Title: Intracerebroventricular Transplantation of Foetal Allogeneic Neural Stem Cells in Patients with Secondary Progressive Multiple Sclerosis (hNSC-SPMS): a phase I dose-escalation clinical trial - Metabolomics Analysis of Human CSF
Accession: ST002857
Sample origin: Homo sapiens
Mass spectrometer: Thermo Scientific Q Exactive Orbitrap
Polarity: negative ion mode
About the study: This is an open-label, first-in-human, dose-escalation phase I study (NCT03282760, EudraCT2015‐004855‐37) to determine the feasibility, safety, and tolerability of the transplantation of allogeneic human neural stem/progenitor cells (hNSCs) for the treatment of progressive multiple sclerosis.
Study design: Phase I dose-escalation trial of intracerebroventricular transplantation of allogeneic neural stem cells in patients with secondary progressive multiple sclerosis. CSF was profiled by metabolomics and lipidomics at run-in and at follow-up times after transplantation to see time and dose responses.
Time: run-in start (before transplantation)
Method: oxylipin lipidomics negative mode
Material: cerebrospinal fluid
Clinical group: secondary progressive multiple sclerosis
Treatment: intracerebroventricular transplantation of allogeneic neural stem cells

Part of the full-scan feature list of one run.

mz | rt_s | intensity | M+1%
502.0886 | 338 | 2.7e5 | -
529.1038 | 338 | 1.3e5 | -
579.1798 | 338 | 9.0e4 | -
560.1492 | 338 | 7.0e4 | -
432.1232 | 338 | 7.0e4 | -
477.0732 | 339 | 8.7e4 | -
449.0448 | 339 | 1.5e5 | -
491.0907 | 339 | 1.2e5 | -
525.0772 | 339 | 1.1e5 | -
134.8934 | 339 | 1.1e5 | -
495.0482 | 339 | 8.0e4 | -
195.0143 | 340 | 4.8e4 | -
367.2644 | 340 | 8.9e4 | -
103.0386 | 340 | 5.3e4 | -
725.0866 | 340 | 2.4e5 | 55
544.1534 | 340 | 3.2e4 | -
581.0496 | 341 | 1.9e5 | 54
312.4993 | 341 | 1.8e5 | -
164.8182 | 341 | 1.6e5 | -
509.0102 | 341 | 1.4e5 | -
313.6561 | 341 | 1.3e5 | -
736.0940 | 341 | 4.1e4 | -
315.0575 | 341 | 2.8e5 | 18
707.0763 | 341 | 1.9e5 | 65
167.0192 | 341 | 1.6e5 | -
137.0439 | 341 | 1.4e5 | -
717.1062 | 341 | 1.2e5 | -
211.0458 | 341 | 9.9e4 | -
490.9985 | 341 | 8.8e4 | -
360.0845 | 341 | 7.8e4 | -
734.0954 | 341 | 7.6e4 | -
210.0659 | 341 | 6.9e4 | -
719.1029 | 341 | 6.6e4 | -
445.3328 | 341 | 6.6e4 | -
150.9878 | 341 | 6.5e4 | -
583.0279 | 341 | 6.0e4 | -
131.0701 | 341 | 3.4e4 | -
433.1031 | 341 | 3.1e5 | 41
300.0431 | 341 | 2.6e5 | -
699.1864 | 341 | 2.6e5 | 72
136.0467 | 341 | 1.7e5 | -
285.0649 | 341 | 1.7e5 | -
165.2605 | 341 | 1.1e5 | -
241.0389 | 341 | 1.1e5 | -
301.0410 | 341 | 9.3e4 | -
499.3646 | 341 | 8.2e4 | -
283.0859 | 341 | 7.0e4 | -
674.1483 | 341 | 6.0e4 | -
312.1721 | 341 | 5.1e4 | -
162.8925 | 341 | 4.2e4 | -
422.1907 | 341 | 4.1e4 | -
207.0872 | 341 | 3.6e4 | -
133.0678 | 342 | 8.6e4 | -
169.0337 | 342 | 5.7e4 | -
361.0804 | 342 | 4.7e4 | -
314.6592 | 342 | 2.6e4 | -
672.1486 | 342 | 1.5e5 | -
745.1177 | 342 | 9.6e4 | 54
227.0218 | 342 | 5.8e4 | -
378.2763 | 342 | 4.9e4 | -
299.2589 | 342 | 4.5e4 | -
117.9273 | 342 | 4.5e4 | -
152.0049 | 342 | 4.1e4 | -
238.6768 | 343 | 2.5e4 | -
156.9800 | 343 | 2.1e4 | -
521.1372 | 344 | 1.8e5 | 39
663.0234 | 344 | 2.5e4 | -
613.0762 | 344 | 1.3e5 | -
785.0545 | 344 | 1.1e5 | 72
614.0769 | 344 | 9.4e4 | 51
433.0296 | 344 | 2.0e4 | -
795.1478 | 344 | 1.7e5 | 76
432.0324 | 344 | 3.4e4 | -
659.0272 | 345 | 2.0e5 | 56
670.1218 | 345 | 6.2e4 | -
641.0142 | 345 | 4.6e4 | -
701.0746 | 345 | 3.0e4 | 47
449.3119 | 345 | 2.1e4 | -
140.0705 | 345 | 1.7e5 | -
656.0698 | 345 | 4.0e4 | -
205.0976 | 345 | 2.2e4 | -
148.0869 | 345 | 2.2e4 | -
597.0806 | 345 | 1.1e5 | 58
133.0504 | 345 | 2.1e4 | -
701.1662 | 346 | 2.1e5 | 56
589.0698 | 346 | 9.9e4 | 51
695.1660 | 346 | 9.9e4 | -
771.1161 | 346 | 7.7e4 | -
715.1819 | 346 | 3.8e4 | -
477.3434 | 346 | 3.6e4 | -
176.0458 | 346 | 2.4e4 | -
423.0095 | 346 | 1.6e5 | 29
347.0113 | 346 | 1.2e5 | -
304.9644 | 346 | 1.1e5 | -
465.0565 | 346 | 1.1e5 | 34
539.0929 | 346 | 1.1e5 | 41
699.1486 | 346 | 9.1e4 | 63
772.1168 | 346 | 7.5e4 | 74
389.0582 | 346 | 5.3e4 | -
274.9718 | 346 | 4.5e4 | -
